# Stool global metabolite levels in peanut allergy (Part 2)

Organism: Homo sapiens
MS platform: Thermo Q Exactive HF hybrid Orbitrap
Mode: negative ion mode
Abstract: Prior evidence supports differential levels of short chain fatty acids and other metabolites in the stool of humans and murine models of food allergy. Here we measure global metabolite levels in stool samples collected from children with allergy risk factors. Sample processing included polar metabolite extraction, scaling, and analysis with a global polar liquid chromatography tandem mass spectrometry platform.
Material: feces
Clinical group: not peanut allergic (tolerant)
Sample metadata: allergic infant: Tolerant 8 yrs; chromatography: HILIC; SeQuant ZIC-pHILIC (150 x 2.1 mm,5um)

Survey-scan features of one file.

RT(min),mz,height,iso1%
21.73,96.976,4.7e4,-
21.83,94.992,1.8e5,-
21.86,93.018,4.1e4,-
21.90,117.018,4.1e4,-
21.98,105.935,4.3e4,-
22.01,89.008,4.6e4,-
22.07,89.008,5.5e4,-
22.09,246.930,6.0e4,-
22.11,247.912,4.4e4,-
22.11,94.963,4.1e4,-
22.20,74.990,6.2e4,-
22.20,89.038,5.7e4,-
22.20,117.018,4.5e4,-
22.23,101.023,5.7e4,-
22.23,96.976,5.2e4,-
22.25,180.958,7.1e4,-
22.34,140.965,7.2e4,-
22.34,105.935,4.2e4,-
22.36,89.039,5.5e4,-
22.40,96.959,4.0e4,-
22.45,129.055,4.8e4,-
22.45,89.039,4.4e4,-
22.51,89.038,5.8e4,-
22.53,93.018,4.4e4,-
22.56,122.967,1.8e5,-
22.56,89.008,4.5e4,-
22.62,222.914,1.6e5,2
22.62,328.879,7.0e4,-
22.62,288.887,5.9e4,-
22.62,105.935,5.2e4,-
22.62,117.018,4.4e4,-
22.64,89.008,5.5e4,-
22.66,94.963,3.9e4,-
22.73,129.055,5.1e4,-
22.77,101.023,4.5e4,-
22.84,89.008,5.4e4,-
22.90,89.039,5.6e4,-
22.95,101.023,4.2e4,-
22.97,89.008,5.2e4,-
23.02,101.023,5.4e4,-
23.04,93.018,4.1e4,-
23.06,89.008,4.5e4,-
23.15,105.935,4.6e4,-
23.17,89.038,5.8e4,-
23.23,262.907,5.9e4,-
23.23,101.023,4.8e4,-
23.23,255.900,4.3e4,-
23.25,89.039,5.4e4,-
23.25,89.008,4.5e4,-
23.30,121.029,1.8e5,-
23.30,93.018,3.9e4,-
23.32,105.935,4.0e4,-
23.38,134.960,8.2e4,-
23.38,96.976,4.2e4,-
23.52,89.008,5.8e4,-
23.52,117.018,4.2e4,-
23.61,89.039,5.8e4,-
23.61,89.009,5.2e4,-
23.63,75.008,4.7e4,-
23.74,91.039,9.6e4,-
23.76,89.038,5.7e4,-
23.80,90.027,9.8e4,-
23.87,88.039,1.3e5,-
23.87,93.018,4.9e4,-
23.93,105.935,4.4e4,-
23.95,89.039,6.2e4,-
23.95,96.959,4.3e4,-
23.95,117.018,4.3e4,-
23.98,76.969,4.1e4,-
24.00,101.023,4.8e4,-
24.04,74.993,1.6e5,-
24.04,129.055,4.8e4,-
24.21,101.023,5.8e4,-
24.24,117.018,3.9e4,-
24.26,89.008,5.6e4,-
24.30,93.018,4.2e4,-
24.32,105.935,4.3e4,-
24.43,89.008,5.0e4,-
24.46,101.023,5.0e4,-
24.50,89.008,5.7e4,-
24.50,105.935,4.0e4,-
24.50,117.018,3.9e4,-
24.52,93.000,8.5e4,-
24.52,93.018,4.1e4,-
24.56,92.033,4.1e4,-
24.56,235.904,4.0e4,-
24.59,122.967,1.9e5,-
24.59,74.993,1.4e5,-
24.61,129.055,5.1e4,-
24.63,89.038,6.3e4,-
24.81,117.018,3.9e4,-
24.83,89.039,6.3e4,-
24.87,91.039,8.4e4,-
24.87,101.023,5.0e4,-
24.87,93.018,4.2e4,-
24.94,89.038,6.1e4,-
24.96,394.851,5.8e4,-
25.00,76.969,4.0e4,-
25.22,116.071,1.3e5,-
25.22,89.039,6.5e4,-
25.22,117.018,4.0e4,-
25.24,129.055,5.6e4,-
25.28,101.023,5.4e4,-
25.30,93.018,5.0e4,-
25.30,100.966,4.5e4,-
25.33,140.977,4.5e4,-
25.35,93.018,5.0e4,-
25.43,89.008,6.1e4,-
25.52,101.003,4.5e4,-
25.56,344.877,8.4e4,-
25.56,89.008,6.3e4,-
25.56,100.966,4.3e4,-
25.56,92.033,4.0e4,-
25.58,105.935,4.1e4,-
25.60,291.895,1.1e5,-
25.60,417.855,4.4e4,-
25.63,397.859,5.4e4,-
25.63,117.018,4.9e4,-
25.63,450.841,4.2e4,-
25.65,91.039,8.6e4,-
25.67,87.008,5.8e4,-
25.67,303.902,4.6e4,-
25.69,101.003,4.8e4,-
25.75,89.008,6.5e4,-
25.86,93.018,4.5e4,-
25.88,100.966,5.5e4,-
25.88,336.888,4.6e4,24
25.90,101.980,4.7e4,-
25.90,115.039,4.4e4,-
25.93,89.038,7.1e4,-
25.93,129.055,5.8e4,-
25.93,364.873,5.7e4,-
25.93,101.023,5.2e4,-
25.93,96.976,4.2e4,-
25.97,311.891,6.2e4,-
25.99,101.003,7.0e4,-
26.06,101.980,6.7e4,-
26.06,93.018,5.0e4,-
26.06,105.935,4.1e4,-
26.08,92.033,4.0e4,-
26.13,100.966,7.8e4,-
26.17,930.689,4.4e4,-
26.21,129.055,6.0e4,-
26.21,101.023,5.3e4,-
26.23,91.039,8.8e4,-
26.23,140.965,8.2e4,17
26.23,89.008,7.8e4,-
26.23,559.814,5.9e4,-
26.23,665.778,5.7e4,-
26.23,128.034,5.2e4,-
26.23,96.976,4.8e4,-
26.23,150.962,4.8e4,-
26.23,102.989,4.4e4,-
26.23,632.792,4.2e4,-
26.23,91.005,4.1e4,-
26.26,101.980,7.9e4,-
26.26,484.850,7.8e4,-
26.26,166.917,5.9e4,-
26.26,117.018,4.2e4,-
26.28,100.966,1.6e5,-
26.28,144.943,6.8e4,-
26.28,440.886,5.6e4,-
26.28,122.942,5.4e4,-
26.28,389.877,4.9e4,-
26.28,105.935,4.8e4,-
26.28,200.957,4.6e4,-
26.28,94.963,4.1e4,-
26.30,612.796,1.6e5,10
26.30,228.957,8.9e4,-
26.30,100.000,6.2e4,-
26.30,180.957,5.3e4,-
26.30,188.892,4.3e4,-
26.30,165.055,4.2e4,-
26.30,234.169,3.9e4,-
26.30,166.995,3.9e4,-
26.32,824.724,1.1e5,14
26.32,111.019,4.7e4,-
26.32,133.086,4.3e4,-
26.32,135.044,4.1e4,-
26.34,347.885,2.8e5,9
26.34,367.881,2.5e5,7
26.34,145.983,1.4e5,-
26.34,440.860,1.3e5,-
26.34,506.832,1.2e5,-
26.34,356.904,1.1e5,-
26.34,312.914,9.8e4,-
26.34,171.138,8.9e4,8
26.34,268.924,8.1e4,-
26.34,250.939,7.5e4,-
26.34,235.170,5.6e4,-
26.34,151.039,5.3e4,-
26.34,546.825,5.1e4,-
26.34,91.038,5.1e4,-
26.36,124.001,1.2e5,-
26.36,718.760,9.6e4,-
26.36,378.886,9.3e4,-
26.36,96.976,4.2e4,-
26.36,165.040,4.1e4,-
26.36,190.954,4.0e4,-
26.36,85.985,4.0e4,-
26.38,101.003,1.5e5,-
26.38,84.990,1.0e5,-
26.38,89.038,7.6e4,-
26.38,87.008,5.5e4,-
26.38,143.071,4.9e4,-
26.38,117.018,4.5e4,-
26.38,165.055,4.1e4,-
26.38,102.989,4.1e4,-
26.40,145.006,6.5e4,-
26.40,101.980,6.2e4,-
26.40,166.996,5.8e4,-
26.40,100.001,5.7e4,-
26.40,122.991,4.8e4,-
26.40,101.023,4.0e4,-
26.44,124.001,5.6e4,-
26.44,685.773,3.9e4,-
26.48,91.039,8.1e4,-
26.48,102.989,4.4e4,-
26.50,145.007,4.3e4,-
26.52,134.960,5.5e4,-
26.52,115.039,4.1e4,-
26.55,100.966,1.1e5,-
26.55,124.001,4.3e4,-
26.61,129.055,5.9e4,-
26.63,101.023,4.6e4,-
26.65,89.038,7.4e4,-
26.67,98.024,3.9e4,-
26.69,92.033,4.0e4,-
26.71,89.039,7.0e4,-
26.71,134.960,6.5e4,-
26.78,291.895,8.1e4,-
26.80,89.008,7.0e4,-
26.80,311.891,4.8e4,-
26.84,90.027,1.1e5,-
26.84,116.071,1.0e5,3
26.87,101.023,4.2e4,-
26.87,117.018,3.9e4,-
26.91,89.008,6.6e4,-
26.97,101.023,4.3e4,-
27.00,121.029,2.0e5,-
27.00,394.851,5.1e4,-
27.02,91.039,8.6e4,-
27.08,117.018,3.9e4,-
27.15,134.960,7.4e4,-
27.19,96.969,1.2e5,-
27.21,74.993,1.3e5,7
27.21,89.039,6.9e4,-
27.21,101.023,4.3e4,-
27.24,310.877,4.7e4,-
27.26,101.060,1.6e5,-
27.26,244.905,6.6e4,-
27.29,204.913,2.4e5,-
27.29,89.008,6.5e4,-
27.33,260.880,6.8e4,-
27.33,304.869,4.3e4,-
27.35,162.939,5.2e4,-
27.37,166.054,7.8e4,-
27.37,92.033,4.7e4,-
27.37,93.018,4.0e4,-
27.44,101.023,5.1e4,-
27.47,116.936,1.4e5,-
27.47,117.962,5.2e4,-
27.47,120.971,4.2e4,-
27.49,93.018,4.4e4,-
27.49,91.037,4.1e4,-
27.52,88.039,7.5e4,-
27.52,117.954,4.6e4,-
27.52,117.018,4.1e4,-
27.56,123.980,4.3e4,-
27.58,97.983,1.5e5,-
27.58,95.967,6.3e4,-
27.58,140.939,4.9e4,-
27.58,72.957,4.5e4,-
27.58,161.957,4.5e4,-
27.58,94.963,4.0e4,-
27.61,116.935,2.5e5,-
27.61,200.909,7.4e4,-
27.61,129.055,7.2e4,-
27.61,184.929,6.1e4,-
27.63,116.982,2.6e5,-
27.63,278.851,6.5e4,-
27.63,340.813,4.8e4,-
27.63,414.765,4.7e4,-
27.63,145.949,4.3e4,-
27.63,165.055,4.2e4,-
27.65,160.984,1.3e5,-
27.65,474.730,1.1e5,-
27.65,74.967,1.1e5,-
27.65,598.731,6.7e4,-
27.65,72.980,3.9e4,-
27.67,121.029,1.5e5,-
27.67,294.825,1.4e5,-
27.67,376.771,1.3e5,-
27.67,538.729,7.6e4,-
27.67,458.756,7.2e4,-
27.67,636.686,6.3e4,-
27.67,514.684,5.0e4,-
27.67,172.925,4.8e4,-
27.67,95.968,4.5e4,-
27.67,138.991,4.2e4,-
27.67,284.886,4.0e4,-
27.67,101.959,4.0e4,-
27.69,438.771,2.2e5,-
27.69,282.887,2.0e5,-
27.69,358.799,1.8e5,-
27.69,498.774,1.3e5,-
27.69,156.939,1.2e5,-
27.69,116.071,1.1e5,-
27.69,244.931,9.0e4,-
27.69,100.964,7.2e4,-
27.69,183.965,7.1e4,-
27.69,145.949,6.2e4,15
27.69,500.772,5.5e4,-
27.69,476.728,5.4e4,-
27.69,244.911,4.6e4,-
27.69,194.949,4.5e4,-
27.69,93.018,4.4e4,-
27.69,143.071,4.4e4,-
27.69,210.881,4.0e4,-
27.71,242.895,2.8e5,-
27.71,276.853,2.7e5,-
27.71,200.941,1.9e5,-
27.71,420.800,1.8e5,-
27.71,101.060,1.4e5,-
27.71,254.863,1.3e5,-
27.71,430.739,8.5e4,-
27.71,322.841,8.4e4,-
27.71,89.039,7.9e4,-
27.71,512.685,7.9e4,-
27.71,115.975,7.7e4,-
27.71,362.860,7.2e4,-
27.71,360.797,6.3e4,-
27.71,123.980,5.0e4,-
27.71,179.929,4.3e4,-
27.73,160.912,2.4e5,-
27.73,119.001,2.0e5,-
27.73,162.953,1.8e5,-
27.73,536.730,1.5e5,8
27.73,100.963,1.1e5,-
27.73,382.844,1.0e5,-
27.73,159.965,1.0e5,27
27.73,240.857,9.1e4,-
27.73,236.795,6.8e4,-
27.73,115.039,6.2e4,-
27.73,496.711,6.0e4,-
27.73,256.870,5.9e4,-
27.73,520.757,5.9e4,-
27.73,422.798,5.2e4,-
27.73,129.091,4.5e4,-
27.75,144.954,1.4e5,-
27.75,101.023,6.8e4,-
27.75,238.885,5.2e4,-
27.75,128.035,4.5e4,-
27.75,574.686,4.4e4,-
27.75,154.880,3.9e4,-
27.77,222.885,1.6e5,-
27.77,117.962,9.8e4,-
27.77,166.054,7.8e4,-
27.77,123.980,3.9e4,-
27.79,97.983,1.8e5,-
27.79,117.954,5.2e4,-
27.79,115.975,4.5e4,-
27.79,244.893,4.2e4,-
27.79,105.935,4.0e4,-
27.81,73.028,2.4e5,-
27.81,182.910,1.1e5,-
27.81,139.945,9.6e4,-
27.81,198.854,9.0e4,-
27.81,161.944,7.8e4,-
27.81,89.008,7.8e4,-
27.81,129.055,6.6e4,-
27.81,140.939,4.5e4,-
27.81,156.951,4.5e4,-
27.81,72.957,4.2e4,-
27.81,111.019,3.9e4,-
27.83,116.981,2.4e5,-
27.83,160.911,1.8e5,-
27.83,116.071,1.1e5,-
27.83,118.963,7.8e4,-
27.83,91.039,7.2e4,-
27.83,139.944,7.0e4,-
27.83,76.969,4.5e4,-
27.83,96.988,4.0e4,-
27.86,74.967,9.7e4,-
27.86,218.914,7.2e4,-
27.88,93.018,4.7e4,-
27.90,116.936,1.9e5,-
27.90,151.039,5.2e4,-
27.90,161.045,4.0e4,-
27.92,118.963,8.0e4,-
27.92,134.960,6.0e4,-
27.92,89.009,5.2e4,-
27.92,128.035,4.4e4,-
27.94,105.935,4.0e4,-
27.96,119.001,9.8e4,-
27.96,129.055,5.6e4,-
27.98,89.038,7.5e4,-
27.98,100.965,4.2e4,-
27.98,91.036,4.0e4,-
28.00,74.967,5.5e4,-
